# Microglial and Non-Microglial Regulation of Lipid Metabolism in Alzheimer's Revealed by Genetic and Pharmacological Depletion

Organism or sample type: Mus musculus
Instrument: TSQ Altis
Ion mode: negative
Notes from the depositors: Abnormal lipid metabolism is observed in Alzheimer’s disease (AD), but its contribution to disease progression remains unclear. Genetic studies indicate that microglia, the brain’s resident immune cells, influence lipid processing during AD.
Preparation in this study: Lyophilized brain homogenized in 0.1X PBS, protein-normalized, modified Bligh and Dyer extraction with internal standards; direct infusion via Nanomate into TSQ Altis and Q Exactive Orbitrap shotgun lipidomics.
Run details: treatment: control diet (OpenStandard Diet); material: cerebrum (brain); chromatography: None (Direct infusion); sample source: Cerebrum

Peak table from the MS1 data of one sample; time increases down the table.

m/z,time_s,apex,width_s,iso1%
995.1,1,2.2e4,2,-
641.6,2,3.9e4,10,-
908.0,2,3.8e4,3,-
944.5,2,3.0e4,3,-
623.5,3,5.9e4,6,-
500.3,3,5.4e4,2,-
654.3,3,4.2e4,4,-
960.8,3,3.7e4,4,-
934.9,3,3.4e4,2,-
988.4,3,3.4e4,2,-
735.9,3,3.3e4,4,-
956.9,3,3.2e4,2,-
571.4,3,1.3e5,2,-
585.1,3,1.1e5,3,-
565.4,3,8.1e4,2,-
522.3,3,7.8e4,2,-
583.2,3,7.7e4,4,-
586.0,3,7.4e4,3,-
580.3,3,7.3e4,3,-
804.0,3,6.2e4,5,-
700.5,3,6.1e4,7,-
568.1,3,4.4e4,5,-
607.4,3,4.1e4,3,-
617.8,3,4.0e4,2,-
991.6,3,2.0e4,4,-
880.5,4,6.3e4,12,-
618.8,4,4.4e4,3,-
520.0,4,4.4e4,3,-
583.6,4,4.2e4,4,-
944.2,4,3.6e4,10,-
740.8,4,3.4e4,5,-
987.0,4,3.3e4,3,-
715.6,4,6.8e4,7,-
826.5,4,4.9e4,5,-
971.3,4,4.0e4,4,-
971.9,4,3.8e4,4,72
928.3,4,3.6e4,3,-
688.9,4,3.5e4,3,-
927.0,4,2.7e4,3,-
571.0,5,5.8e4,2,-
645.5,5,5.2e4,3,-
598.2,5,4.3e4,4,-
732.5,5,4.2e4,4,-
755.2,5,4.2e4,6,-
996.5,5,3.6e4,2,-
802.4,5,3.2e4,5,-
671.8,5,2.8e4,6,-
704.0,5,2.0e4,6,-
725.7,5,7.5e4,4,-
964.9,5,5.8e4,2,-
669.9,5,4.2e4,7,-
981.8,5,3.7e4,5,-
585.6,5,3.3e4,3,-
828.7,5,3.0e4,6,-
995.5,5,3.0e4,4,-
648.1,5,2.3e4,3,-
860.5,6,7.2e4,3,-
748.3,6,5.8e4,4,-
807.3,6,5.3e4,3,-
855.7,6,4.6e4,3,-
596.3,6,4.0e4,7,-
654.4,6,4.0e4,2,-
647.7,6,3.9e4,3,-
949.5,6,3.7e4,5,-
995.0,6,3.2e4,5,-
973.9,6,2.9e4,8,-
933.7,6,2.8e4,2,-
662.4,6,2.6e4,4,-
555.3,6,6.0e4,4,-
668.8,6,5.9e4,9,-
603.0,6,5.8e4,5,-
797.8,6,5.6e4,4,-
625.5,6,5.3e4,3,-
579.6,6,5.1e4,3,-
675.7,6,4.9e4,2,-
637.7,6,4.7e4,2,-
641.0,6,4.4e4,3,-
739.3,6,4.1e4,4,-
733.7,6,3.9e4,4,-
756.0,6,3.3e4,3,-
910.3,6,3.2e4,2,-
912.9,6,2.6e4,6,-
828.4,6,2.5e4,4,-
614.7,7,6.2e4,4,-
742.7,7,5.8e4,5,-
816.9,7,5.5e4,4,-
982.5,7,4.0e4,7,-
924.0,7,3.4e4,4,-
989.5,7,3.1e4,3,-
974.4,7,2.8e4,7,-
903.2,7,2.4e4,3,-
844.8,7,1.2e5,11,-
507.2,7,8.3e4,3,-
631.4,7,6.2e4,3,-
735.4,7,5.7e4,16,-
694.4,7,4.7e4,5,-
596.9,7,4.7e4,7,-
911.3,7,4.2e4,2,-
802.1,7,4.2e4,9,-
999.4,7,4.0e4,2,-
659.1,7,3.8e4,4,-
963.7,7,3.8e4,10,-
951.5,7,3.4e4,4,-
929.4,7,3.3e4,4,-
995.9,7,2.6e4,3,-
901.0,7,1.9e4,3,-
726.8,8,8.2e4,4,-
743.7,8,6.7e4,14,-
800.1,8,6.5e4,5,-
894.2,8,5.8e4,5,-
705.8,8,5.8e4,2,-
592.9,8,5.7e4,4,-
872.5,8,5.0e4,3,-
632.3,8,4.9e4,3,-
566.5,8,4.8e4,10,-
534.9,8,4.5e4,9,-
741.9,8,4.5e4,3,-
785.7,8,4.4e4,4,-
650.3,8,4.4e4,2,-
699.4,8,4.4e4,6,-
624.3,8,4.3e4,4,-
913.5,8,3.3e4,4,-
990.3,8,3.2e4,8,-
899.6,8,2.8e4,4,-
693.1,8,6.6e4,3,-
531.4,8,5.5e4,5,-
618.7,8,5.3e4,13,-
695.7,8,5.1e4,9,-
704.7,8,4.2e4,6,-
931.0,8,3.8e4,5,65
606.1,8,3.7e4,3,-
929.9,8,3.4e4,3,-
915.8,8,3.4e4,8,-
953.2,8,2.1e4,3,-
504.4,9,6.9e4,4,-
619.5,9,5.9e4,5,-
567.7,9,5.0e4,5,-
633.0,9,4.3e4,3,-
665.9,9,4.1e4,8,-
595.1,9,4.1e4,8,-
920.0,9,4.1e4,7,-
943.3,9,3.8e4,4,-
870.1,9,3.6e4,4,-
901.6,9,3.4e4,2,-
690.1,9,3.1e4,2,-
995.3,9,2.9e4,4,-
992.5,9,2.8e4,3,-
959.4,9,2.7e4,4,-
955.5,9,1.9e4,4,-
803.6,9,7.1e4,6,-
506.7,9,6.1e4,5,-
508.8,9,5.7e4,4,-
897.5,9,5.4e4,11,-
691.7,9,5.3e4,4,-
634.6,9,5.2e4,4,-
736.0,9,5.2e4,3,-
667.3,9,4.7e4,7,-
568.4,9,4.7e4,5,-
938.2,9,4.7e4,4,-
609.7,9,4.2e4,8,-
552.3,9,4.2e4,3,-
958.7,9,3.8e4,3,-
866.3,9,3.5e4,5,-
593.8,9,3.1e4,6,-
961.2,9,2.8e4,6,-
987.7,9,2.6e4,3,-
858.1,10,6.5e4,2,-
764.2,10,5.8e4,3,-
571.1,10,5.7e4,11,-
698.7,10,5.6e4,8,-
908.6,10,5.3e4,3,-
651.2,10,5.2e4,6,67
954.0,10,4.5e4,3,-
623.2,10,4.4e4,4,-
956.5,10,3.9e4,3,-
979.4,10,3.8e4,4,-
589.2,10,3.7e4,5,-
563.5,10,3.6e4,6,-
672.2,10,2.3e4,2,-
750.0,10,9.0e4,5,-
715.1,10,8.4e4,3,-
570.0,10,6.8e4,6,-
703.6,10,6.3e4,2,-
615.1,10,5.9e4,5,64
706.4,10,5.5e4,3,-
653.9,10,5.2e4,6,-
630.4,10,3.3e4,4,-
903.7,10,3.1e4,2,-
895.7,10,3.0e4,5,-
786.2,11,8.4e4,2,-
724.5,11,6.7e4,4,-
781.4,11,6.5e4,4,-
752.8,11,6.0e4,3,-
700.9,11,6.0e4,7,-
657.1,11,5.2e4,5,-
605.0,11,5.0e4,5,-
942.4,11,5.0e4,10,-
582.3,11,4.9e4,7,-
666.5,11,4.9e4,5,-
597.4,11,4.6e4,5,-
970.8,11,4.0e4,4,-
950.4,11,3.7e4,3,-
664.2,11,3.7e4,3,-
968.3,11,3.4e4,8,-
966.2,11,2.8e4,3,-
572.4,11,6.8e4,3,-
620.6,11,6.8e4,8,-
843.7,11,6.6e4,5,-
714.3,11,6.6e4,7,-
579.3,11,5.0e4,2,-
856.6,11,4.6e4,10,-
896.4,11,4.4e4,4,88
639.6,11,4.4e4,7,-
663.2,11,4.2e4,7,-
675.6,11,4.1e4,6,-
964.8,11,4.0e4,13,-
905.2,11,4.0e4,6,-
951.0,11,3.2e4,4,75
594.3,11,2.8e4,6,-
788.1,12,7.9e4,4,-
515.6,12,7.6e4,8,-
684.8,12,7.1e4,7,-
627.2,12,6.6e4,6,-
646.9,12,6.0e4,2,-
733.0,12,5.9e4,4,-
584.6,12,5.1e4,8,-
895.2,12,3.3e4,5,-
507.7,12,3.2e4,4,-
696.6,12,7.2e4,12,-
676.9,12,7.0e4,5,-
607.6,12,6.7e4,5,-
938.5,12,5.9e4,5,-
656.3,12,5.2e4,4,-
671.5,12,4.8e4,3,-
813.8,12,4.6e4,3,-
522.3,12,4.6e4,3,-
960.6,12,4.3e4,6,-
975.7,12,4.1e4,3,-
705.2,12,3.8e4,5,-
935.9,12,3.8e4,7,90
987.3,12,3.6e4,4,-
650.8,12,3.6e4,7,-
941.3,12,3.0e4,4,-
997.4,12,2.1e4,4,-
838.7,13,1.2e5,3,-
725.3,13,8.4e4,4,-
672.8,13,7.8e4,7,-
784.7,13,7.2e4,4,-
879.6,13,7.1e4,3,-
829.3,13,6.5e4,3,-
840.2,13,5.8e4,5,-
610.5,13,5.1e4,5,-
646.5,13,4.8e4,13,-
949.7,13,4.2e4,2,-
621.0,13,4.1e4,4,-
623.9,13,4.0e4,5,-
817.3,13,3.6e4,5,-
957.7,13,3.3e4,7,-
955.0,13,3.1e4,6,96
872.1,13,2.7e4,7,-
674.8,13,8.1e4,6,-
720.2,13,7.1e4,4,-
894.2,13,6.0e4,3,-
703.2,13,5.6e4,10,-
690.6,13,5.6e4,7,-
707.1,13,5.0e4,4,-
701.1,13,4.8e4,4,-
620.1,13,4.7e4,8,-
931.5,13,4.3e4,6,-
640.1,13,4.2e4,4,-
902.8,13,3.7e4,8,-
612.5,13,3.3e4,8,-
914.4,13,2.9e4,6,-
536.4,14,8.0e4,6,-
880.9,14,6.5e4,7,-
815.9,14,6.1e4,3,-
759.2,14,5.9e4,7,-
581.1,14,5.9e4,8,-
978.6,14,5.8e4,4,-
814.7,14,5.7e4,4,-
904.9,14,5.2e4,10,82
635.5,14,5.2e4,5,-
959.8,14,5.2e4,6,-
583.4,14,4.8e4,8,-
917.9,14,4.6e4,7,92
852.9,14,4.5e4,2,-
968.0,14,4.2e4,7,-
662.5,14,3.8e4,7,-
989.2,14,2.5e4,8,-
773.9,14,1.2e5,3,-
833.4,14,7.6e4,3,-
684.4,14,6.7e4,12,-
656.6,14,6.7e4,5,-
756.2,14,6.6e4,4,-
911.7,14,6.2e4,5,-
793.8,14,5.8e4,7,-
939.7,14,5.8e4,7,-
636.9,14,5.6e4,8,-
530.3,14,5.4e4,3,-
839.2,14,4.9e4,5,-
660.8,14,4.4e4,10,-
994.8,14,4.2e4,3,-
608.3,14,4.0e4,5,-
974.1,14,3.8e4,3,-
909.7,14,3.6e4,7,-
953.5,14,3.2e4,4,-
654.4,15,7.2e4,3,-
920.8,15,6.6e4,5,-
814.4,15,6.3e4,12,-
675.8,15,5.9e4,10,-
896.7,15,4.9e4,3,-
950.5,15,4.6e4,2,96
959.2,15,4.3e4,4,-
529.3,15,4.3e4,5,-
653.8,15,4.0e4,3,-
681.2,15,9.1e4,2,-
851.4,15,8.2e4,8,-
986.8,15,6.9e4,3,-
853.4,15,6.5e4,2,-
800.6,15,6.2e4,6,-
753.3,15,5.7e4,10,-
932.8,15,5.3e4,8,-
507.9,15,3.8e4,4,-
941.9,15,3.3e4,5,-
872.6,15,3.1e4,4,-
621.6,16,9.3e4,2,-
593.1,16,8.0e4,5,-
804.3,16,7.8e4,3,-
716.1,16,7.7e4,2,-
755.1,16,7.5e4,3,-
594.8,16,7.3e4,3,-
990.6,16,7.2e4,4,-
798.9,16,7.2e4,5,-
783.5,16,6.8e4,6,-
615.9,16,5.6e4,3,-
901.9,16,4.2e4,4,-
985.3,16,2.6e4,2,-
828.2,16,7.1e4,5,-
569.7,16,6.9e4,7,-
696.1,16,6.3e4,5,-
597.7,16,5.6e4,10,-
984.9,16,5.3e4,4,-
900.6,16,5.3e4,9,-
988.6,16,4.9e4,4,75
949.4,16,4.9e4,3,-
567.3,16,4.6e4,4,-
854.0,16,4.0e4,6,-
947.8,16,4.0e4,2,96
937.4,16,3.7e4,2,-
943.5,16,3.7e4,4,-
912.9,16,2.9e4,4,-
956.0,16,2.6e4,4,-
737.0,17,7.9e4,5,-
718.7,17,7.6e4,8,-
698.8,17,7.4e4,3,-
920.5,17,7.0e4,9,-
799.5,17,6.8e4,3,-
508.6,17,6.3e4,5,-
854.9,17,6.1e4,3,62
606.8,17,6.1e4,13,-
610.8,17,5.9e4,13,-
815.4,17,5.9e4,10,-
895.9,17,4.7e4,5,-
645.2,17,4.6e4,9,-
527.8,17,4.5e4,14,-
895.2,17,3.5e4,2,-
914.7,17,3.2e4,8,-
765.7,17,1.3e5,3,-
568.8,17,1.1e5,8,-
688.5,17,9.5e4,5,-
580.7,17,8.8e4,10,-
740.3,17,7.3e4,5,-
740.9,17,6.0e4,4,-
916.9,17,5.9e4,6,-
630.9,17,5.5e4,6,-
993.0,17,5.3e4,3,-
966.3,17,5.2e4,7,-
617.8,17,5.0e4,6,-
867.9,17,4.6e4,6,-
929.5,17,4.4e4,7,-
594.1,17,4.3e4,3,-
609.6,17,4.2e4,2,-
999.0,17,4.2e4,6,-
871.0,17,4.1e4,6,-
657.6,18,8.6e4,17,-
659.6,18,8.0e4,8,-
989.5,18,5.5e4,2,-
714.8,18,4.6e4,5,-
935.5,18,4.5e4,5,-
998.0,18,2.4e4,3,-
758.5,18,1.2e5,5,-
685.7,18,8.6e4,10,-
725.7,18,7.6e4,9,-
697.6,18,6.9e4,8,-
525.1,18,6.4e4,17,-
519.9,18,6.0e4,8,-
671.3,18,5.8e4,3,-
966.7,18,5.6e4,10,-
652.3,18,5.4e4,10,-
856.7,18,5.3e4,2,-
